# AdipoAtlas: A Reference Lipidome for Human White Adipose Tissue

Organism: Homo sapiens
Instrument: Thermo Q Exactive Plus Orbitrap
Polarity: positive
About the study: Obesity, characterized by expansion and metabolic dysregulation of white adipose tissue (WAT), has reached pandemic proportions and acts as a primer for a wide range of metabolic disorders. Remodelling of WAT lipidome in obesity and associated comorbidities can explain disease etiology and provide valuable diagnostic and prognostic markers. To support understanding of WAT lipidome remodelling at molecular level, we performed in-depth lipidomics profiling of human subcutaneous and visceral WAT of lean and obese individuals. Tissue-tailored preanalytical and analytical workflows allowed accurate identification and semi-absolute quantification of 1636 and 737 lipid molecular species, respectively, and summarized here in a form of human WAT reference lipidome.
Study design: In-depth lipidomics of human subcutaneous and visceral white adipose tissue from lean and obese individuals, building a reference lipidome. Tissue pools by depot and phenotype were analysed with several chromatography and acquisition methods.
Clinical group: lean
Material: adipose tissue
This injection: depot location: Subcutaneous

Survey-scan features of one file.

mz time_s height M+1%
479.315 111 2.9e5 -
214.084 111 2.9e5 -
774.521 111 2.8e5 -
521.851 111 9.0e5 -
459.280 111 3.9e5 -
391.231 111 3.4e5 51
852.596 111 3.3e5 57
1108.772 111 2.9e5 -
420.332 112 5.7e5 25
293.191 112 3.8e5 -
167.049 112 3.6e5 -
356.353 112 3.0e5 -
246.207 112 1.8e6 16
163.098 112 1.4e6 -
528.375 112 9.8e5 18
535.867 112 3.6e5 44
315.964 112 3.1e5 -
333.207 112 2.6e5 -
556.370 113 2.4e6 68
478.313 113 1.7e6 -
789.039 113 1.5e6 53
648.381 113 1.1e6 -
497.236 113 8.7e5 24
504.338 113 3.8e5 -
571.392 113 3.8e5 63
623.399 113 3.5e5 72
468.972 113 3.4e5 91
352.231 113 3.3e5 -
1134.788 113 3.1e5 -
549.918 113 1.6e6 12
340.260 113 1.3e6 23
278.191 113 1.0e6 -
839.083 113 5.4e5 80
185.117 113 5.3e5 -
349.220 113 4.2e5 -
311.194 113 3.7e5 -
249.117 113 3.2e5 -
403.285 113 3.0e5 -
310.310 113 3.0e5 -
229.091 113 2.3e5 -
351.980 114 4.0e5 -
851.589 114 3.0e5 -
514.359 114 2.3e6 58
170.118 114 1.1e6 -
507.370 114 7.7e5 -
329.324 114 5.8e5 -
188.128 114 5.0e5 -
478.850 114 4.7e5 -
790.042 114 3.7e5 -
397.256 114 3.2e5 -
255.232 114 2.3e5 -
526.861 114 2.2e5 -
392.301 115 1.1e6 18
330.337 115 7.6e5 19
838.581 115 5.6e5 -
185.117 115 3.8e5 -
165.051 116 2.3e6 -
824.566 116 9.0e5 52
478.348 116 8.8e5 -
411.234 116 7.4e5 21
515.362 116 5.6e5 -
204.125 116 4.1e5 -
207.109 116 3.7e5 -
1025.682 116 3.4e5 -
375.275 116 2.6e5 -
152.082 116 2.2e5 -
549.417 116 2.4e6 23
810.550 116 1.2e6 48
300.277 116 1.1e6 -
171.102 116 6.4e5 -
507.871 116 4.9e5 -
557.880 116 4.7e5 -
462.291 116 4.7e5 -
215.139 116 4.4e5 -
571.393 116 2.7e5 -
300.279 117 2.0e6 -
535.401 117 1.7e6 77
470.296 117 3.2e5 -
316.321 117 2.6e5 -
548.409 117 1.2e6 54
332.316 117 6.2e5 -
214.161 117 5.3e5 -
264.269 117 4.5e5 -
235.119 117 4.4e5 -
506.392 117 3.5e5 -
176.989 117 2.2e5 -
471.341 118 7.6e5 36
536.404 118 4.1e5 -
398.258 118 3.5e5 -
421.225 118 2.9e5 -
172.133 118 2.7e5 -
159.102 118 2.5e5 -
607.363 118 2.4e5 -
247.242 118 2.4e5 -
326.306 118 9.9e5 26
315.309 118 6.8e5 -
525.365 118 6.6e5 45
606.916 118 3.3e5 -
576.323 118 3.0e5 -
323.473 118 3.0e5 -
281.437 118 2.4e5 -
524.863 119 2.1e6 14
364.269 119 2.0e6 22
347.243 119 5.3e5 -
296.295 119 4.1e5 -
302.680 119 3.6e5 -
313.672 119 3.1e5 -
280.264 119 2.9e5 -
886.610 119 2.2e5 90
265.253 120 5.4e5 -
253.272 120 2.4e5 -
362.242 120 2.3e5 -
165.114 120 2.0e6 -
192.125 120 1.4e6 -
301.286 120 1.2e6 -
179.129 120 7.5e5 -
177.114 120 7.4e5 -
416.231 120 7.2e5 25
206.140 120 6.9e5 -
202.109 120 5.2e5 -
167.093 120 5.0e5 -
646.526 120 5.0e5 -
152.118 120 4.3e5 -
300.252 120 3.2e5 -
150.103 120 3.2e5 -
521.385 120 2.7e5 -
184.108 120 2.2e5 -
163.098 121 2.1e6 -
322.272 121 1.8e6 -
284.286 121 1.8e6 10
610.313 121 7.8e5 -
264.232 121 7.6e5 22
300.306 121 6.7e5 -
180.125 121 6.1e5 -
303.300 121 5.1e5 -
191.129 121 3.5e5 -
875.111 121 2.9e5 -
300.320 121 2.5e5 -
208.119 121 2.4e5 -
211.206 121 4.6e5 -
561.365 121 3.0e5 -
645.412 121 3.0e5 53
546.376 121 2.2e5 -
171.102 122 1.4e6 9
811.052 122 1.2e6 25
825.067 122 8.9e5 -
227.201 122 6.3e5 -
369.225 122 6.2e5 -
606.414 122 4.1e5 -
252.269 122 1.1e6 -
284.259 122 6.1e5 28
625.284 122 5.2e5 -
861.096 122 5.0e5 -
283.276 122 4.4e5 -
514.377 122 3.7e5 84
1024.679 122 3.6e5 -
374.579 122 3.3e5 83
403.238 122 3.3e5 -
623.398 122 3.2e5 -
323.275 122 3.2e5 -
539.268 122 2.7e5 -
211.094 122 2.7e5 -
270.279 122 2.4e5 -
611.315 122 2.2e5 -
313.141 123 3.8e5 -
227.128 123 3.5e5 -
281.186 123 3.2e5 -
155.047 123 3.0e5 -
175.098 123 6.3e5 -
282.273 123 3.8e5 -
550.889 123 3.7e5 -
587.328 123 2.7e5 -
165.114 124 1.8e6 -
158.154 124 1.3e6 17
543.362 124 1.8e6 -
355.220 124 6.2e5 48
211.110 124 5.0e5 -
198.076 124 4.4e5 -
230.103 124 3.8e5 -
632.386 124 3.6e5 -
272.259 124 3.5e5 -
300.255 124 2.7e5 -
873.602 124 2.5e5 -
542.266 124 2.4e5 -
852.595 124 2.4e5 96
273.117 125 8.9e5 -
534.313 125 7.3e5 35
592.398 125 6.6e5 62
550.388 125 5.9e5 -
252.139 125 3.9e5 -
214.084 125 3.7e5 -
693.410 125 2.9e5 -
300.283 125 6.4e5 -
874.609 125 3.0e5 -
541.263 126 8.1e5 -
413.349 126 6.0e5 25
227.128 126 4.6e5 -
548.364 126 3.7e5 -
213.078 126 2.5e5 -
571.430 128 2.4e6 60
272.186 128 2.3e6 17
570.923 128 6.2e5 -
860.594 128 4.6e5 62
199.097 128 2.7e5 -
211.039 128 2.3e5 -
578.383 128 1.5e6 -
536.372 128 1.2e6 55
543.864 128 1.1e6 34
692.407 128 6.8e5 -
534.357 128 4.7e5 52
168.113 128 3.7e5 -
336.568 129 2.5e5 -
362.759 129 2.3e5 -
500.362 129 6.8e5 43
847.582 129 4.4e5 -
242.175 129 3.3e5 -
221.151 129 2.9e5 -
503.306 129 2.4e5 -
229.050 129 2.4e5 -
194.104 129 2.2e5 -
371.233 130 3.0e5 -
537.376 130 2.9e5 -
413.244 130 2.8e5 38
246.243 131 2.2e6 19
578.885 131 9.3e5 -
419.775 131 7.6e5 41
570.422 131 7.2e5 -
346.707 131 3.2e5 -
593.908 131 3.2e5 -
557.414 132 1.6e6 -
280.186 132 5.9e5 69
214.084 132 3.7e5 -
192.125 132 5.6e5 -
529.383 132 3.6e5 68
833.567 133 5.1e5 -
546.375 134 2.5e6 58
304.264 134 5.0e5 -
557.916 134 9.1e5 46
579.893 134 5.9e5 -
490.374 134 2.7e5 39
202.108 134 2.6e5 -
156.102 134 2.4e5 -
236.140 135 4.6e5 -
493.354 135 3.5e5 73
214.095 136 3.3e5 -
628.427 136 3.2e5 78
455.260 136 4.5e5 -
187.004 136 2.2e5 -
465.313 137 2.6e5 -
464.359 137 7.9e5 23
469.314 137 3.2e5 -
202.109 138 3.7e5 -
372.251 138 3.0e5 -
506.318 138 2.8e5 -
164.093 138 3.2e5 -
175.098 138 3.1e5 -
565.877 139 1.5e6 -
316.181 139 6.5e5 32
572.401 139 3.6e5 66
514.323 139 2.3e5 -
327.673 139 2.2e5 -
620.350 140 2.6e5 -
407.316 140 3.4e5 32
236.132 140 2.9e5 -
580.394 140 2.2e5 -
166.086 141 2.2e5 -
614.412 141 4.2e5 75
214.085 141 3.5e5 -
235.129 142 2.5e6 -
560.328 142 1.2e6 25
335.685 142 9.9e5 35
833.065 142 9.6e5 -
846.579 142 8.2e5 -
296.165 142 5.2e5 -
564.335 142 2.3e5 -
317.144 142 2.2e6 11
578.339 142 8.2e5 -
335.154 142 5.8e5 -
669.310 142 5.0e5 37
327.172 142 4.3e5 -
676.412 142 2.8e5 -
536.390 142 2.3e5 -
558.887 143 6.5e5 37
334.210 143 4.5e5 -
436.327 143 1.9e6 26
592.391 143 3.6e5 -
393.246 143 3.4e5 -
278.186 144 2.2e6 34
585.289 144 1.1e6 24
592.435 144 8.1e5 74
441.283 144 6.6e5 23
556.370 144 5.6e5 -
214.086 144 3.2e5 -
435.257 144 2.9e5 -
558.386 144 9.9e5 25
579.391 144 8.3e5 -
522.375 144 6.5e5 56
847.081 144 6.3e5 -
370.244 144 5.1e5 -
555.365 144 4.8e5 -
293.143 144 3.8e5 39
834.068 144 2.7e5 -
529.364 144 2.6e5 -
565.375 145 2.2e6 -
315.816 145 4.2e5 -
551.396 145 3.3e5 78
229.012 145 2.3e5 -
600.396 145 1.3e6 60
177.114 145 8.9e5 -
206.140 145 8.1e5 -
231.136 145 6.4e5 -
167.093 145 6.3e5 -
181.145 145 5.7e5 -
394.518 145 5.3e5 -
202.109 145 5.2e5 -
229.120 145 5.0e5 -
208.120 145 4.4e5 -
315.615 145 4.2e5 -
175.098 145 4.2e5 -
188.093 145 4.1e5 -
196.156 145 3.8e5 -
150.103 145 3.7e5 -
258.146 145 3.1e5 -
525.354 145 3.0e5 81
203.104 145 2.8e5 -
241.105 145 2.6e5 -
561.389 145 2.6e5 57
247.167 145 2.4e5 -
883.611 145 2.4e5 -
152.101 145 2.3e5 -
568.388 146 1.9e6 58
579.427 146 1.7e6 71
183.102 146 1.3e6 11
368.720 146 4.0e5 44
556.872 146 2.5e5 -
377.233 146 1.6e6 34
615.420 146 6.5e5 54
736.433 146 4.4e5 -
394.267 146 4.1e5 66
882.608 146 3.6e5 87
602.407 146 3.2e5 38
301.119 146 3.1e5 -
667.425 146 2.8e5 -
579.342 146 2.2e5 -
515.869 146 2.2e5 -
832.563 147 1.1e6 -
382.286 147 6.2e5 30
167.093 147 3.7e5 -
173.118 147 2.6e5 -
566.378 148 5.1e5 -
164.119 148 4.9e5 -
896.622 148 2.2e5 -
150.113 148 8.3e5 17
515.367 148 3.3e5 -
155.107 148 3.0e5 -
333.145 148 2.8e5 -
244.227 149 5.1e5 -
227.201 149 4.9e5 -
414.255 149 4.7e5 -
391.269 149 3.5e5 -
413.251 151 2.2e6 -
214.096 151 2.3e5 -
184.986 152 4.1e5 -
314.233 153 5.7e5 18
190.180 153 5.0e5 -
588.391 153 8.4e5 -
868.592 154 6.6e5 50
171.027 154 6.0e5 -
664.375 154 2.6e5 -
166.071 154 2.5e5 -
594.416 154 2.4e5 67
890.605 154 4.3e5 100
499.287 154 3.7e5 -
380.265 154 3.4e5 -
609.426 154 2.7e5 -
319.163 155 4.1e5 -
599.748 155 4.1e5 112
650.440 155 4.0e5 47
214.095 155 3.1e5 -
208.097 155 2.9e5 -
589.866 155 2.8e5 -
323.473 155 8.1e5 -
323.724 155 4.5e5 -
258.980 155 3.2e5 -
585.073 155 3.1e5 -
618.435 155 2.7e5 -
636.425 155 2.6e5 71
615.456 156 2.3e6 70
398.342 156 8.0e5 24
430.961 156 6.7e5 89
580.399 156 4.8e5 60
614.448 156 4.6e5 76
689.438 156 2.9e5 -
296.183 156 4.5e5 -
214.096 156 3.0e5 -
365.685 156 2.9e5 -
551.359 156 2.9e5 -
313.210 157 2.4e6 28
304.696 157 1.8e6 25
315.688 157 1.1e6 40
